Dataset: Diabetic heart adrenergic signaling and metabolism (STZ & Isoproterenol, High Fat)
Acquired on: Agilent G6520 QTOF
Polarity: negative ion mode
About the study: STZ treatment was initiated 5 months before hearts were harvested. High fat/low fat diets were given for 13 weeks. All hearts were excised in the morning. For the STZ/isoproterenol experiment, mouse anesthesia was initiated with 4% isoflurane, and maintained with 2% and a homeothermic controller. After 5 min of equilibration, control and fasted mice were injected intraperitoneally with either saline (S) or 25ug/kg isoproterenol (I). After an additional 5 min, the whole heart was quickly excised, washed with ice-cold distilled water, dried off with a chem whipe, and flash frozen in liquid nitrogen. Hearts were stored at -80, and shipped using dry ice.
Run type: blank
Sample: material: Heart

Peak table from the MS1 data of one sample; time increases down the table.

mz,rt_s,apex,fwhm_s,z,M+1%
502.920,513,3.2e3,103,-,-
556.909,513,3.0e3,14,-,-
568.863,513,2.9e3,20,-,-
666.796,513,2.1e3,18,-,-
600.813,513,1.7e3,10,-,-
542.908,513,1.7e3,65,-,-
686.805,513,1.6e3,8,-,-
468.843,514,2.8e3,93,-,-
542.827,514,2.2e3,27,-,-
584.824,514,2.2e3,14,-,-
674.842,514,2.0e3,7,-,-
788.755,514,1.8e3,9,-,-
309.067,514,1.6e3,6,-,-
494.961,514,1.5e3,14,-,-
388.924,515,6.4e3,130,-,-
444.883,515,5.0e3,102,-,-
550.842,515,3.9e3,43,-,-
552.837,515,2.5e3,9,-,-
901.578,515,1.6e3,16,-,-
622.864,516,2.7e3,12,-,-
236.008,516,2.6e3,33,-,-
540.877,516,2.1e3,18,-,-
832.732,516,1.6e3,9,-,-
752.761,516,1.5e3,11,-,-
566.947,517,2.4e3,20,-,-
422.835,517,1.9e3,16,-,-
820.572,517,1.9e3,16,-,-
764.763,517,1.8e3,11,-,-
434.848,517,1.6e3,51,-,-
624.819,518,2.4e3,12,-,-
841.932,518,1.8e3,44,-,-
1159.955,518,1.6e3,31,-,-
752.733,518,1.5e3,12,-,-
709.897,519,2.2e3,9,-,-
526.798,519,1.9e3,8,-,-
1040.541,519,1.5e3,8,-,-
230.053,520,3.4e3,33,-,-
959.943,520,1.7e3,62,-,-
588.803,520,1.6e3,10,-,-
296.913,521,4.8e3,103,-,-
632.924,521,4.3e3,27,-,-
568.868,521,2.8e3,8,-,-
74.020,521,2.1e3,75,-,-
405.067,521,1.9e3,28,-,-
200.961,521,1.8e3,83,-,-
363.968,521,1.8e3,85,-,-
716.802,522,2.1e3,12,-,-
900.576,522,2.0e3,25,-,-
258.917,522,2.0e3,23,-,-
748.766,522,1.7e3,11,-,-
436.866,522,1.5e3,16,-,-
790.737,522,1.5e3,10,-,-
492.804,522,1.5e3,8,-,-
131.976,523,3.6e3,63,-,-
402.874,523,2.9e3,59,-,-
586.829,523,2.1e3,4,-,-
708.777,523,1.8e3,28,-,-
634.916,524,2.3e3,13,-,-
592.864,524,2.2e3,13,-,-
674.796,524,1.9e3,11,-,-
177.996,524,1.6e3,36,-,-
724.746,524,1.5e3,10,-,-
786.882,524,1.5e3,7,-,-
656.867,525,3.9e3,22,-,-
566.873,525,3.9e3,17,-,-
750.744,525,1.8e3,5,-,-
704.822,525,1.8e3,9,-,-
894.604,525,1.6e3,10,-,-
257.062,526,3.0e3,57,-,-
648.844,526,2.7e3,5,-,-
795.528,526,1.9e3,28,-,-
164.969,526,1.8e3,32,-,-
788.715,526,1.7e3,8,-,-
264.915,526,1.6e3,24,-,-
510.902,527,2.7e3,8,-,-
392.916,528,2.3e3,13,-,-
542.818,528,2.2e3,10,-,-
590.992,528,2.1e3,12,-,-
692.798,528,2.0e3,8,-,-
520.784,528,1.5e3,19,-,-
526.882,529,5.6e3,90,-,-
460.913,529,3.1e3,102,-,-
672.858,529,2.5e3,11,-,-
584.837,529,2.2e3,44,-,-
416.935,529,1.8e3,11,-,-
1112.967,529,1.7e3,22,-,-
413.029,529,1.6e3,4,-,-
610.876,530,2.7e3,30,-,-
980.563,530,1.8e3,13,-,-
684.740,530,1.5e3,9,-,-
338.922,531,5.2e3,95,-,-
386.844,531,2.1e3,118,-,-
983.963,531,1.9e3,27,-,-
626.792,531,1.9e3,4,-,-
870.618,531,1.5e3,11,-,-
502.839,532,3.1e3,77,-,-
608.880,532,3.1e3,27,-,-
528.957,532,2.7e3,33,-,-
504.919,532,2.4e3,62,-,-
499.016,532,2.3e3,37,-,-
576.881,532,2.1e3,16,-,-
224.993,532,2.0e3,10,-,-
560.877,532,1.5e3,31,-,-
845.570,532,1.5e3,14,-,-
819.567,533,3.9e3,92,-,-
556.908,533,2.7e3,9,-,-
316.875,533,2.0e3,25,-,-
334.943,533,1.8e3,7,-,-
622.884,533,1.7e3,10,-,-
346.000,533,1.5e3,6,-,-
790.699,533,1.5e3,6,-,-
480.871,533,1.4e3,6,-,-
362.883,534,6.5e3,108,-,-
256.920,534,2.6e3,106,-,-
358.979,534,2.3e3,47,-,-
869.580,534,1.8e3,23,-,-
708.756,534,1.7e3,14,-,-
718.713,534,1.6e3,10,-,-
364.880,535,4.8e3,101,-,-
484.875,535,4.3e3,111,-,-
900.559,535,2.3e3,19,-,-
662.740,535,1.6e3,5,-,-
848.577,535,1.6e3,7,-,-
892.581,535,1.6e3,6,-,-
534.860,535,1.4e3,7,-,-
89.019,536,6.4e3,71,-,-
192.995,536,6.4e3,135,-,-
216.057,536,5.4e3,33,-,-
420.922,536,3.8e3,99,-,-
357.000,536,2.9e3,58,-,-
380.918,536,2.6e3,22,-,-
462.914,536,2.4e3,55,-,-
215.057,536,2.3e3,19,-,-
648.804,536,2.0e3,6,-,-
690.791,536,1.9e3,7,-,-
726.704,536,1.7e3,7,-,-
928.536,536,1.5e3,6,-,-
820.563,537,3.0e3,25,-,-
506.824,537,1.9e3,19,-,-
728.712,537,1.8e3,9,-,-
274.999,538,5.2e3,59,-,-
270.949,538,2.9e3,12,-,-
474.910,538,2.6e3,9,-,-
542.810,538,2.4e3,8,-,-
870.568,538,2.1e3,16,-,-
680.926,538,2.0e3,9,-,-
738.883,538,1.6e3,8,-,-
856.568,538,1.5e3,12,-,-
172.021,538,1.4e3,13,-,-
508.830,539,2.2e3,11,-,-
608.786,539,2.2e3,20,-,-
644.782,539,1.7e3,21,-,-
1010.498,539,1.5e3,11,-,-
532.948,540,4.9e3,7,-,-
335.017,540,2.6e3,56,-,-
528.796,540,2.3e3,38,-,-
498.936,540,2.2e3,24,-,-
470.755,540,1.6e3,10,-,-
766.679,540,1.6e3,10,-,-
392.971,541,2.6e3,54,-,-
520.778,541,2.0e3,22,-,-
670.727,541,1.8e3,9,-,-
892.553,541,1.7e3,13,-,-
470.008,541,1.7e3,6,-,-
378.913,542,3.4e3,67,-,-
544.818,542,2.5e3,18,-,-
510.874,542,2.2e3,7,-,-
404.871,542,2.1e3,84,-,-
586.827,542,1.9e3,23,-,-
858.557,542,1.8e3,14,-,-
310.971,542,1.7e3,24,-,-
638.919,542,1.7e3,6,-,-
928.517,542,1.5e3,9,-,-
868.566,543,3.3e3,11,1,61
486.869,543,3.1e3,91,-,-
422.918,543,3.0e3,82,-,-
417.017,543,2.9e3,51,-,-
392.910,543,2.6e3,9,-,-
876.516,543,2.3e3,17,-,-
438.999,543,1.9e3,43,-,-
706.728,543,1.6e3,9,-,-
898.556,543,1.5e3,11,-,-
346.002,543,1.4e3,9,-,-
332.955,544,3.1e3,52,-,-
416.938,544,2.8e3,43,-,-
316.873,544,2.4e3,10,-,-
552.837,544,2.2e3,23,-,-
253.016,544,2.1e3,23,-,-
388.840,544,1.7e3,28,-,-
982.510,544,1.6e3,5,-,-
392.903,545,2.6e3,9,-,-
414.956,545,2.3e3,49,-,-
470.840,545,2.3e3,61,-,-
504.913,545,2.2e3,27,-,-
478.879,545,1.9e3,32,-,-
866.528,545,1.7e3,8,-,-
942.511,545,1.6e3,14,-,-
922.520,545,1.4e3,13,-,-
446.880,546,3.7e3,109,-,-
504.834,546,3.0e3,65,-,-
320.872,546,2.2e3,9,-,-
566.755,546,2.1e3,8,-,-
484.787,546,2.1e3,15,-,-
848.557,546,2.0e3,6,-,-
306.989,546,1.9e3,22,-,-
502.756,546,1.6e3,10,-,-
786.605,546,1.5e3,7,-,-
282.880,547,4.5e3,108,-,-
532.940,547,4.1e3,4,-,-
864.536,547,1.9e3,11,-,-
322.870,547,1.9e3,37,-,-
446.799,547,1.9e3,75,-,-
586.745,547,1.8e3,17,-,-
560.794,547,1.8e3,13,-,-
860.534,547,1.7e3,5,-,-
284.874,547,1.6e3,19,-,-
854.557,547,1.6e3,16,-,-
250.956,548,3.9e3,68,-,-
590.901,548,2.8e3,6,-,-
232.990,548,2.2e3,57,-,-
190.984,548,2.1e3,78,-,-
526.797,548,2.1e3,32,-,-
858.533,548,1.9e3,16,-,-
598.843,548,1.8e3,7,-,-
556.747,548,1.7e3,5,-,-
670.696,548,1.7e3,10,-,-
918.510,548,1.6e3,8,-,-
1040.476,548,1.4e3,10,-,-
298.910,549,3.2e3,33,-,-
614.701,549,2.2e3,34,-,-
644.628,549,2.1e3,8,-,-
808.593,549,1.9e3,9,-,-
600.729,549,1.8e3,6,-,-
856.552,549,1.7e3,9,-,-
624.819,549,1.6e3,11,-,-
622.734,549,1.6e3,8,-,-
554.738,549,1.5e3,9,-,-
914.534,549,1.5e3,12,-,-
221.001,550,4.5e3,23,-,-
282.956,550,2.9e3,33,-,-
146.056,550,2.9e3,98,-,-
320.874,550,2.6e3,74,-,-
334.940,550,2.4e3,55,-,-
426.831,550,2.3e3,73,-,-
258.915,550,2.2e3,36,-,-
660.706,550,2.2e3,30,-,-
576.708,550,2.1e3,4,-,-
634.664,550,2.0e3,15,-,-
740.638,550,1.9e3,9,-,-
742.634,550,1.8e3,11,-,-
474.970,550,1.7e3,11,-,-
730.651,550,1.7e3,11,-,-
930.507,550,1.6e3,12,-,-
340.837,551,3.4e3,80,-,-
304.843,551,3.0e3,71,-,-
844.558,551,2.9e3,21,-,-
368.867,551,2.2e3,13,-,-
306.839,551,2.1e3,91,-,-
274.911,551,1.8e3,9,-,-
682.675,551,1.8e3,5,-,-
894.547,551,1.7e3,15,-,-
906.515,551,1.6e3,8,-,-
224.991,552,2.6e3,59,-,-
720.684,552,2.1e3,9,-,-
808.545,552,2.1e3,29,-,-
508.748,552,1.9e3,40,-,-
568.864,552,1.9e3,15,-,-
728.675,552,1.8e3,14,-,-
852.501,552,1.8e3,17,-,-
926.488,552,1.7e3,6,-,-
366.874,552,1.7e3,18,-,-
298.958,552,1.7e3,21,-,-
400.860,552,1.6e3,9,-,-
690.636,552,1.6e3,12,-,-
616.723,552,1.5e3,7,-,-
462.826,553,2.5e3,75,-,-
310.906,553,2.4e3,40,-,-
440.979,553,2.3e3,50,-,-
174.078,553,2.3e3,92,-,-
562.779,553,2.2e3,7,-,-
480.874,553,1.8e3,9,-,-
526.718,553,1.8e3,42,-,-
718.669,553,1.7e3,10,-,-
556.743,553,1.7e3,21,-,-
800.580,553,1.7e3,12,-,-
308.913,553,1.7e3,69,-,-
656.702,553,1.5e3,9,-,-
458.817,553,1.4e3,18,-,-
340.917,554,3.8e3,84,-,-
131.074,554,3.6e3,97,-,-
178.040,554,2.3e3,78,-,-
128.029,554,2.1e3,96,-,-
602.741,554,2.1e3,7,-,-
744.582,554,1.8e3,8,-,-
566.779,554,1.8e3,9,-,-
798.581,554,1.7e3,17,-,-
626.818,554,1.7e3,9,-,-
632.674,554,1.7e3,19,-,-
916.487,554,1.7e3,22,-,-
934.473,554,1.6e3,9,-,-
874.519,554,1.6e3,7,-,-
902.523,554,1.5e3,9,-,-
290.836,554,1.5e3,10,-,-
422.836,555,2.9e3,59,-,-
480.791,555,2.5e3,57,-,-
584.675,555,2.2e3,43,-,-
662.707,555,2.0e3,12,-,-
390.911,555,2.0e3,44,-,-
684.641,555,2.0e3,6,-,-
322.865,555,1.8e3,26,-,-
812.546,555,1.8e3,11,-,-
468.762,555,1.7e3,39,-,-
436.844,555,1.7e3,14,-,-
470.745,555,1.7e3,13,-,-
594.712,555,1.6e3,4,-,-
448.789,555,1.5e3,25,-,-
898.532,555,1.5e3,8,-,-
338.839,556,3.4e3,80,-,-
342.831,556,2.1e3,62,-,-
792.560,556,1.9e3,19,-,-
752.575,556,1.9e3,8,-,-
444.802,556,1.8e3,76,-,-
506.826,556,1.7e3,20,-,-
798.568,556,1.7e3,10,-,-
821.546,556,1.7e3,14,-,-
516.770,556,1.6e3,12,-,-
738.625,556,1.5e3,12,-,-
167.034,557,5.7e3,98,-,-
402.871,557,3.2e3,51,-,-
796.537,557,2.9e3,42,-,-
846.554,557,2.3e3,22,-,-
762.546,557,2.2e3,22,-,-
396.879,557,2.0e3,60,-,-
580.664,557,1.9e3,8,-,-
612.689,557,1.9e3,9,-,-
848.548,557,1.9e3,11,-,-
586.756,557,1.8e3,7,-,-
746.576,557,1.7e3,7,-,-
458.800,557,1.5e3,6,-,-
370.853,557,1.5e3,36,-,-
127.043,558,4.2e3,96,-,-
420.839,558,2.7e3,77,-,-
532.862,558,2.1e3,7,-,-
510.744,558,1.7e3,13,-,-
648.628,558,1.7e3,6,-,-
797.521,558,1.7e3,20,-,-
486.780,558,1.7e3,13,-,-
478.796,558,1.7e3,44,-,-
780.600,558,1.7e3,9,-,-
614.780,558,1.7e3,7,-,-
712.544,558,1.6e3,4,-,-
492.798,558,1.5e3,12,-,-
332.871,558,1.5e3,15,-,-
820.529,559,3.5e3,38,-,-
228.911,559,3.0e3,77,-,-
638.623,559,2.4e3,5,-,-
590.625,559,2.4e3,12,-,-
284.872,559,2.3e3,55,-,-
720.661,559,2.1e3,7,-,-
566.705,559,2.1e3,9,-,-
87.003,559,2.1e3,49,-,-
208.946,559,1.9e3,95,-,-
740.624,559,1.9e3,13,-,-
870.526,559,1.9e3,8,-,-
342.905,559,1.8e3,24,-,-
756.542,559,1.8e3,5,-,-
398.795,559,1.8e3,38,-,-
924.463,559,1.8e3,15,-,-
608.795,559,1.7e3,10,-,-
904.508,559,1.6e3,7,-,-
847.542,559,1.5e3,10,-,-
205.004,560,3.4e3,67,-,-
274.867,560,2.7e3,83,-,-
362.801,560,2.5e3,65,-,-
486.858,560,2.3e3,7,-,-
398.873,560,2.3e3,50,-,-
518.774,560,2.1e3,12,-,-
552.751,560,1.9e3,26,-,-
504.754,560,1.8e3,33,-,-
906.499,560,1.8e3,11,-,-
346.907,560,1.8e3,29,-,-
926.470,560,1.7e3,11,-,-
680.655,560,1.6e3,12,-,-
892.507,560,1.5e3,8,-,-
550.752,560,1.5e3,17,-,-
578.679,561,2.5e3,7,-,-
364.796,561,2.5e3,64,-,-
460.748,561,2.3e3,64,-,-
644.630,561,2.3e3,7,-,-
634.670,561,2.3e3,7,-,-
298.827,561,2.3e3,64,-,-
522.702,561,1.9e3,53,-,-
692.644,561,1.9e3,12,-,-
274.908,561,1.8e3,6,-,-
508.827,561,1.8e3,16,-,-
354.865,561,1.6e3,15,-,-
516.763,561,1.5e3,16,-,-
658.714,561,1.5e3,6,-,-
822.512,562,1.9e3,8,-,-
686.621,562,1.9e3,16,-,-
